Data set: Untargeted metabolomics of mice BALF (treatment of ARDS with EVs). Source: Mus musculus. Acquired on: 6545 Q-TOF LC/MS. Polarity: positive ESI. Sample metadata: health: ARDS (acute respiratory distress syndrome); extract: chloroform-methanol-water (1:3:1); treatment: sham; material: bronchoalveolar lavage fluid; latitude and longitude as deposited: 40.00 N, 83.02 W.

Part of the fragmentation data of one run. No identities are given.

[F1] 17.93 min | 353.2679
mass | intensity
---: | ---:
69.067 | 331
81.069 | 326
134.086 | 372
136.120 | 571
223.116 | 460
227.236 | 336
314.150 | 329
321.213 | 925
336.307 | 354
353.268 | 999

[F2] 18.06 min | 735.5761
mass | intensity
---: | ---:
104.104 | 24
124.997 | 30
184.074 | 999
185.078 | 202
735.573 | 118

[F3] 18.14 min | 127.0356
mass | intensity
---: | ---:
74.931 | 21
79.010 | 42
94.898 | 26
94.976 | 75
95.008 | 280
99.014 | 25
109.023 | 437
109.071 | 22
117.992 | 47
127.035 | 999

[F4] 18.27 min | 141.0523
mass | intensity
---: | ---:
76.927 | 30
90.980 | 33
96.960 | 74
108.954 | 270
109.025 | 387
109.078 | 8
112.989 | 65
132.001 | 11
141.051 | 999

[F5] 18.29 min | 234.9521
mass | intensity
---: | ---:
56.965 | 295
88.979 | 255
126.947 | 151
127.005 | 190
160.935 | 174
170.937 | 235
188.947 | 756
216.941 | 999
217.040 | 148
234.952 | 254

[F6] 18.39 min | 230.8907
mass | intensity
---: | ---:
105.000 | 70
156.890 | 128
173.043 | 92
186.895 | 72
198.876 | 135
198.941 | 999
198.985 | 99
199.024 | 107
212.993 | 72
230.891 | 533

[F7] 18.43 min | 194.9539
mass | intensity
---: | ---:
84.960 | 999
118.947 | 161
144.905 | 67
144.960 | 68
147.020 | 83
148.960 | 121
151.936 | 84
154.938 | 65
176.962 | 74
177.032 | 178

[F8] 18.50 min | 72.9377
mass | intensity
---: | ---:
50.778 | 56
55.054 | 288
55.945 | 358
56.963 | 269
58.967 | 362
72.935 | 999

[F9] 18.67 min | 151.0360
mass | intensity
---: | ---:
56.932 | 120
72.939 | 69
84.960 | 94
86.962 | 235
88.998 | 136
90.906 | 78
100.953 | 73
103.013 | 999
118.985 | 104
133.023 | 338

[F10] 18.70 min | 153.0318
mass | intensity
---: | ---:
88.952 | 999
90.993 | 433
94.997 | 161
104.959 | 259
105.009 | 296
120.957 | 259
121.003 | 472
122.968 | 408
133.026 | 221
135.018 | 290

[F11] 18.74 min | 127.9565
mass | intensity
---: | ---:
71.971 | 147
84.959 | 416
86.953 | 396
96.937 | 167
99.922 | 260
99.935 | 999
100.932 | 143
110.028 | 186
118.945 | 504
127.959 | 681

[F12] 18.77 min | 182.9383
mass | intensity
---: | ---:
96.996 | 102
102.939 | 83
136.932 | 396
138.972 | 149
150.991 | 425
151.037 | 376
154.974 | 66
164.937 | 113
165.051 | 272
182.939 | 999

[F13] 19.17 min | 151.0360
mass | intensity
---: | ---:
72.986 | 212
75.002 | 202
86.963 | 325
88.984 | 250
88.997 | 223
94.960 | 232
103.014 | 999
119.010 | 414
132.902 | 428
133.026 | 443

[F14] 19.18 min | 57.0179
mass | intensity
---: | ---:
55.055 | 999

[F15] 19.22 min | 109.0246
mass | intensity
---: | ---:
58.953 | 38
76.994 | 37
77.973 | 18
79.013 | 176
80.991 | 129
84.960 | 51
90.979 | 63
95.007 | 54
107.008 | 27
109.025 | 999

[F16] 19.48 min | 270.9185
mass | intensity
---: | ---:
210.902 | 71
224.955 | 22
238.917 | 107
243.912 | 7
252.906 | 254
252.953 | 62
258.129 | 20
270.917 | 999

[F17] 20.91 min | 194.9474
mass | intensity
---: | ---:
84.960 | 999
88.984 | 85
118.980 | 89
122.970 | 97
123.909 | 100
132.903 | 95
138.967 | 322
147.912 | 107
150.964 | 186
176.896 | 90

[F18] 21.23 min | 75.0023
mass | intensity
---: | ---:
56.943 | 59
57.070 | 186
59.706 | 37
63.002 | 113
65.986 | 420
66.011 | 19
66.029 | 36
66.393 | 63
75.002 | 999

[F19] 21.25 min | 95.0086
mass | intensity
---: | ---:
62.983 | 9
64.997 | 65
75.000 | 96
76.930 | 15
76.964 | 129
77.006 | 8
89.954 | 20
92.993 | 105
95.009 | 999

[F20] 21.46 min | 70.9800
mass | intensity
---: | ---:
56.108 | 45
56.963 | 259
56.976 | 48
70.980 | 999

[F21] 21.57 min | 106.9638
mass | intensity
---: | ---:
59.007 | 422
60.986 | 244
70.979 | 328
75.002 | 518
77.017 | 66
78.983 | 80
78.995 | 73
88.954 | 999
89.016 | 179
97.959 | 76

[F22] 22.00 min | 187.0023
mass | intensity
---: | ---:
140.923 | 241
154.940 | 250
154.980 | 537
155.001 | 182
158.950 | 380
168.880 | 253
168.955 | 662
168.993 | 265
170.912 | 262
187.002 | 999

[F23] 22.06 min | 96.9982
mass | intensity
---: | ---:
58.960 | 48
60.948 | 31
60.974 | 38
60.987 | 101
68.982 | 999
78.924 | 34
78.959 | 45
78.984 | 441

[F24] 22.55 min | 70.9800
mass | intensity
---: | ---:
70.980 | 130
71.049 | 999

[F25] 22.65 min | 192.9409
mass | intensity
---: | ---:
84.960 | 98
85.962 | 47
100.929 | 49
146.974 | 82
156.950 | 90
156.964 | 49
174.936 | 86
174.965 | 137
182.937 | 84
192.941 | 999

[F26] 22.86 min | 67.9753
mass | intensity
---: | ---:
56.966 | 94
58.968 | 999
59.224 | 45
59.468 | 105
59.500 | 25
67.977 | 258

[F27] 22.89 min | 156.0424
mass | intensity
---: | ---:
56.966 | 433
78.983 | 999
89.968 | 943
96.937 | 262
120.948 | 254
125.967 | 284
128.960 | 212
137.928 | 417
138.959 | 298
156.042 | 848

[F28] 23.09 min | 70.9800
mass | intensity
---: | ---:
56.963 | 59
70.980 | 999

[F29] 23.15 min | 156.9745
mass | intensity
---: | ---:
100.930 | 136
110.986 | 259
124.929 | 140
128.993 | 132
134.941 | 116
138.951 | 287
138.966 | 663
138.999 | 163
139.021 | 269
156.971 | 999

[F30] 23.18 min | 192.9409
mass | intensity
---: | ---:
84.957 | 31
100.944 | 112
129.019 | 48
146.937 | 93
146.977 | 73
156.980 | 89
173.933 | 112
174.967 | 170
174.998 | 42
192.940 | 999
